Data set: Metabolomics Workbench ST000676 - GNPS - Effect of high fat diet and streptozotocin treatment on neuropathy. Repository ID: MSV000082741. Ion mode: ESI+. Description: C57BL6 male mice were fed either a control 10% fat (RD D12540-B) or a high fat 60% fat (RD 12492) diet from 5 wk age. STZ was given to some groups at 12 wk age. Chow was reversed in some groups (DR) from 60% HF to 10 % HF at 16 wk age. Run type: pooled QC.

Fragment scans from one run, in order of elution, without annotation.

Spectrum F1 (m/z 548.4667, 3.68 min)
strong (>30%): 279.2321 531.2747 531.4421 548.4660
medium (5-30%): 119.0857 251.2016 397.2050 489.2549 495.4089 513.4244 513.4513
weak (<5%): 88.1109 133.0648 135.1134 173.1311 181.1247 195.1339 209.1479 223.1663 261.2276 263.1249 292.2419 411.1790 419.3152 488.2419

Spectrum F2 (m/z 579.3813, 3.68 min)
strong (>30%): 301.1412
medium (5-30%): 561.4844 579.3824

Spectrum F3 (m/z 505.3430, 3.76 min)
strong (>30%): 505.3430
medium (5-30%): 59.0624
weak (<5%): 115.0874 115.1261 119.0840 133.0652 134.0691 149.0240 150.0254 187.1492 188.1527 338.2249 362.2128 392.2834 423.3420 428.3695 429.3671 429.3860 447.3779 449.1339 469.3823 469.4280 470.3741 487.4145 488.2743 488.2996 488.3813 496.8722

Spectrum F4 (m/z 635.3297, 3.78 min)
strong (>30%): 635.3295
medium (5-30%): 467.1391 523.2036 579.2669
weak (<5%): 163.1110 215.1433 219.1734 223.0523 241.1947 271.2080 279.1174 335.1741 361.0996 411.0813 417.1642 633.3069

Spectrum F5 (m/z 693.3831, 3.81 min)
strong (>30%): 693.3802
medium (5-30%): 301.1412 413.2674 414.2698 415.2738
weak (<5%): 59.0625 302.1444 303.1455 691.1644

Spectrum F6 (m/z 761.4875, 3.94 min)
strong (>30%): 219.1744 761.4909
medium (5-30%): 217.1585 508.2822 632.3317 688.3997 701.4069 726.4500 743.5485
weak (<5%): 163.1108 177.0928 178.0941 179.1052 184.0729 346.1788 413.2578 619.3889 688.4438 701.4688 717.3912 743.5145 744.4548 744.5029

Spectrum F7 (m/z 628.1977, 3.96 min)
strong (>30%): 355.0712 371.1025 628.1978
medium (5-30%): 223.0635 267.0000 281.0501 297.0823 341.0170 429.0890 445.1212 593.1614 611.1749
weak (<5%): 207.0322 241.0751 389.1135

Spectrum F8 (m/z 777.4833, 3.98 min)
strong (>30%): 219.1731 648.3278 777.4858
medium (5-30%): 179.1057 524.2764 704.4018 759.5154 759.5754
weak (<5%): 163.1090 184.0744 217.1595 220.0912 306.1112 346.1760 468.2062 468.2295 524.3090 592.2690 592.2807 616.1759 630.3127 630.3406 686.3672 717.3710 742.4153 742.4542 759.5451 760.3574

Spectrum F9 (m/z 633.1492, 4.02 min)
strong (>30%): 633.1560
medium (5-30%): 184.0714 616.1700
weak (<5%): 161.1350 225.0578 279.1554 283.0433 301.1427 357.0714 358.0725 359.0676 360.0661 372.1035 373.0997 373.1145 374.1003 375.0981 449.1258 498.1623 557.1569 560.1631 570.9592 571.1699 573.4328 597.3964 598.1660 601.4664 616.2676

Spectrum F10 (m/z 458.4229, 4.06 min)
strong (>30%): 88.1120 441.3137 441.3513
medium (5-30%): 71.0892 133.0888 153.0171 207.0935 304.2389 315.1841 333.3171 335.3221 352.3197 353.3318 363.3120 381.3006 381.3206 398.3009 440.3691
weak (<5%): 159.0632 162.1318 316.3074 363.3362 377.3357 397.3623 423.3451 423.4162 441.2759 441.3767

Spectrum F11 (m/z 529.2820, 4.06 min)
strong (>30%): 473.2226 529.2856
medium (5-30%): 139.1220 223.0544 279.1149 417.1564 494.3894
weak (<5%): 139.0874 174.1485 211.0491 215.1419 241.0630 241.1953 251.1026 281.1280 297.1250 335.1812 353.1829 413.2765 417.2190 417.2341 469.2508 469.2749 473.2807 494.3471 512.3497 512.3773 512.4200

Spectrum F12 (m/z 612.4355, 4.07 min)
strong (>30%): 553.3649 612.4365
medium (5-30%): 279.2332 281.2498 297.2410 301.1408 595.5004
weak (<5%): 104.1072 171.0796 261.2198 299.2538 299.2635 357.0708 391.3697 405.3697 469.3609 487.0604 541.5091 549.4966 559.4672 559.4913 577.1879 577.2133 577.4550 577.4809 577.5069 595.4060 610.4832
